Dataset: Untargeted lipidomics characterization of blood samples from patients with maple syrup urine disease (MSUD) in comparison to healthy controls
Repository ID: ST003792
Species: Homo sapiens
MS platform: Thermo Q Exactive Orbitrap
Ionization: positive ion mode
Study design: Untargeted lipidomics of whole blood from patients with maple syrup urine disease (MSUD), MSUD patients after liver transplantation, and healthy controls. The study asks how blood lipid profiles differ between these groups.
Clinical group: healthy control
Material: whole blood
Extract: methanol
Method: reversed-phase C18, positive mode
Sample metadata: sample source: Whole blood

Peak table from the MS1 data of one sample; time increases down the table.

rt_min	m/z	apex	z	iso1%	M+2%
3.54	547.4715	3.2e5	1	36	-
3.54	527.4347	1.0e5	-	-	-
3.54	415.2118	9.3e4	-	-	-
3.54	834.6142	7.5e4	-	-	-
3.56	523.4721	3.9e5	1	28	-
3.56	855.7392	2.7e5	-	-	-
3.56	974.8134	2.5e5	-	-	-
3.56	764.5739	2.1e5	1	48	-
3.56	827.7061	1.5e5	-	-	-
3.56	350.3264	9.3e4	-	-	-
3.56	814.6268	8.9e4	-	-	-
3.56	264.1451	8.7e4	-	-	-
3.58	853.7218	3.7e5	-	-	-
3.58	438.3789	2.7e5	-	-	-
3.58	166.1591	2.1e5	-	-	-
3.58	198.1854	2.0e5	-	-	-
3.58	472.4358	1.9e5	-	-	-
3.58	138.1279	1.8e5	-	-	-
3.58	478.3317	1.8e5	-	-	-
3.58	170.0963	1.7e5	-	-	-
3.58	965.8287	1.2e5	-	-	-
3.58	550.4680	1.1e5	-	-	-
3.58	726.5718	1.1e5	-	-	-
3.58	507.4240	1.1e5	-	-	-
3.58	169.0861	1.0e5	-	-	-
3.58	172.1333	1.0e5	-	-	-
3.58	329.0053	9.9e4	-	-	-
3.58	283.2630	9.7e4	-	-	-
3.58	158.1541	9.0e4	-	-	-
3.58	154.1591	8.8e4	-	-	-
3.58	227.2006	8.7e4	-	-	-
3.58	448.3509	8.5e4	-	-	-
3.58	506.4414	8.2e4	-	-	-
3.58	213.1486	8.0e4	-	-	-
3.58	464.4315	7.7e4	-	-	-
3.58	421.3220	7.4e4	-	-	-
3.58	878.6418	7.0e4	-	-	-
3.58	137.0963	5.9e4	-	-	-
3.58	283.2015	5.4e4	-	-	-
3.60	482.4051	3.3e5	-	-	-
3.60	252.2279	3.2e5	-	-	-
3.60	147.1168	2.9e5	-	-	-
3.60	175.1481	2.8e5	-	-	-
3.60	526.4316	2.8e5	-	-	-
3.60	458.4203	2.7e5	1	32	-
3.60	985.8959	2.6e5	-	-	-
3.60	243.2107	2.6e5	-	-	-
3.60	570.4578	2.5e5	1	35	-
3.60	268.9984	2.5e5	-	-	-
3.60	141.1387	2.4e5	-	-	-
3.60	543.4559	2.3e5	1	37	-
3.60	284.9724	2.3e5	-	-	-
3.60	266.2437	2.0e5	-	-	-
3.60	257.2262	1.9e5	-	-	-
3.60	215.1794	1.9e5	-	-	-
3.60	473.3770	1.8e5	1	31	-
3.60	149.1325	1.4e5	-	-	-
3.60	259.2421	1.3e5	-	-	-
3.60	238.2124	1.2e5	-	-	-
3.60	300.9463	1.2e5	-	-	-
3.60	316.3209	9.6e4	-	-	-
3.60	329.2468	8.9e4	-	-	-
3.60	534.4519	8.5e4	-	-	-
3.60	198.1491	7.9e4	-	-	-
3.60	455.3872	7.7e4	-	-	-
3.60	508.4576	7.6e4	-	-	-
3.60	181.1700	6.3e4	-	-	-
3.60	253.2405	5.5e4	-	-	-
3.62	986.9094	4.0e5	-	-	-
3.62	551.5028	3.9e5	1	45	-
3.62	219.1972	3.4e5	-	-	-
3.62	520.4360	2.7e5	1	32	-
3.62	149.0235	2.3e5	-	-	-
3.62	152.1436	2.2e5	-	-	-
3.62	658.5091	1.8e5	1	49	-
3.62	196.1334	7.4e4	-	-	-
3.62	366.3733	6.7e4	-	-	-
3.64	1292.2018	2.2e5	-	-	-
3.64	963.9095	2.1e5	-	-	-
3.64	883.7661	1.5e5	-	-	-
3.64	168.1749	7.0e4	-	-	-
3.64	163.0756	5.0e4	-	-	-
3.66	605.5504	3.1e5	-	-	-
3.66	988.9226	2.3e5	1	74	-
3.66	131.1626	1.4e5	-	-	-
3.66	393.2901	1.3e5	-	-	-
3.66	363.2532	1.3e5	-	-	-
3.66	433.3316	1.1e5	-	-	-
3.66	483.4081	9.2e4	-	-	-
3.66	251.1281	7.5e4	-	-	-
3.66	184.1891	7.3e4	-	-	-
3.66	718.5411	6.0e4	-	-	-
3.66	240.2333	5.4e4	-	-	-
3.66	473.4401	4.6e4	-	-	-
3.66	731.6071	4.5e4	-	-	-
3.68	327.0081	8.8e4	-	-	-
3.71	313.1436	1.0e5	-	-	-
3.71	430.3765	7.5e4	-	-	-
3.71	181.1338	3.3e4	-	-	-
3.71	648.6291	2.8e4	-	-	-
3.73	170.1541	2.0e5	1	13	-
3.73	171.1018	8.9e4	-	-	-
3.73	238.0933	7.4e4	-	-	-
3.73	432.2388	3.9e4	-	-	-
3.73	226.1805	3.5e4	-	-	-
3.73	441.3945	3.4e4	-	-	-
3.73	226.1441	3.2e4	-	-	-
3.73	705.5841	3.1e4	-	-	-
3.73	171.1383	3.1e4	-	-	-
3.73	289.2740	3.1e4	-	-	-
3.73	753.5634	3.0e4	-	-	-
3.73	199.1696	2.8e4	-	-	-
3.73	430.2444	2.7e4	-	-	-
3.73	192.0738	2.6e4	-	-	-
3.73	318.1914	2.5e4	-	-	-
3.73	180.1386	2.5e4	-	-	-
3.73	220.1700	2.4e4	-	-	-
3.75	168.1021	1.9e5	-	-	-
3.75	936.8943	1.6e5	-	-	-
3.75	922.8801	1.3e5	-	-	-
3.75	701.2555	4.6e4	-	-	-
3.75	149.0600	3.5e4	-	-	-
3.75	205.0863	3.2e4	-	-	-
3.75	246.1336	3.0e4	-	-	-
3.75	232.1548	2.9e4	-	-	-
3.75	136.9404	2.9e4	-	-	-
3.75	154.1229	2.8e4	-	-	-
3.75	260.1491	2.7e4	-	-	-
3.75	209.1176	2.7e4	-	-	-
3.75	270.1704	2.7e4	-	-	-
3.75	385.3468	2.6e4	-	-	-
3.75	849.2919	2.4e4	-	-	-
3.75	195.1021	2.2e4	-	-	-
3.77	950.9070	1.3e5	-	-	-
3.77	214.1440	1.2e5	-	-	-
3.77	186.1127	9.7e4	-	-	-
3.77	290.1601	5.1e4	-	-	-
3.77	227.1282	4.5e4	-	-	-
3.77	239.1281	4.0e4	-	-	-
3.77	299.2584	2.9e4	-	-	-
3.77	244.1912	2.8e4	-	-	-
3.77	364.2570	2.5e4	-	-	-
3.77	168.1580	2.4e4	-	-	-
3.77	241.1438	2.4e4	-	-	-
3.77	669.1808	2.3e4	-	-	-
3.77	395.3568	2.1e4	-	-	-
3.77	231.1232	2.1e4	-	-	-
3.79	728.6063	2.8e4	-	-	-
3.79	219.1748	2.4e4	-	-	-
3.86	413.3630	2.7e4	-	-	-
3.86	316.1944	2.6e4	-	-	-
3.88	310.3108	1.9e4	-	-	-
3.88	282.2795	1.6e4	-	-	-
3.90	462.1474	1.9e4	-	-	-
3.93	345.2290	3.4e4	-	-	-
3.93	276.1446	1.9e4	-	-	-
3.95	399.3474	3.5e4	-	-	-
3.95	540.4474	2.1e4	-	-	-
3.95	203.0919	2.1e4	-	-	-
3.95	669.1806	1.8e4	-	-	-
3.95	269.2113	1.8e4	-	-	-
3.95	334.1864	1.7e4	-	-	-
3.95	312.3264	1.7e4	-	-	-
3.97	142.1422	1.7e4	-	-	-
3.99	469.4056	2.8e4	-	-	-
3.99	146.1542	2.4e4	-	-	-
3.99	193.1227	2.2e4	-	-	-
3.99	254.1754	2.1e4	-	-	-
3.99	632.4374	2.0e4	-	-	-
4.01	472.3574	9.5e4	-	-	-
4.01	486.3730	7.8e4	-	-	-
4.01	835.6195	2.5e4	-	-	-
4.01	201.1125	1.9e4	-	-	-
4.03	517.4206	2.3e4	-	-	-
4.03	922.6680	2.3e4	-	-	-
4.03	399.2511	1.9e4	-	-	-
4.06	394.2230	3.2e4	-	-	-
4.08	458.3413	8.5e4	-	-	-
4.08	785.5895	3.8e4	-	-	-
4.08	812.6145	3.4e4	-	-	-
4.08	441.3727	3.1e4	-	-	-
4.08	500.3892	3.0e4	-	-	-
4.08	242.1390	2.9e4	-	-	-
4.08	473.3609	2.9e4	-	-	-
4.08	369.1254	2.8e4	-	-	-
4.08	187.0968	2.7e4	-	-	-
4.08	808.5853	2.5e4	-	-	-
4.08	444.3262	2.5e4	-	-	-
4.08	232.1737	2.4e4	-	-	-
4.08	234.1340	2.2e4	-	-	-
4.08	169.1055	2.2e4	-	-	-
4.08	451.3620	2.2e4	-	-	-
4.08	672.5443	2.2e4	-	-	-
4.08	241.1802	2.1e4	-	-	-
4.08	198.1128	2.1e4	-	-	-
4.08	208.1336	2.1e4	-	-	-
4.08	171.0654	2.0e4	-	-	-
4.08	724.5284	2.0e4	-	-	-
4.08	267.1598	1.8e4	-	-	-
4.10	434.3359	2.7e4	-	-	-
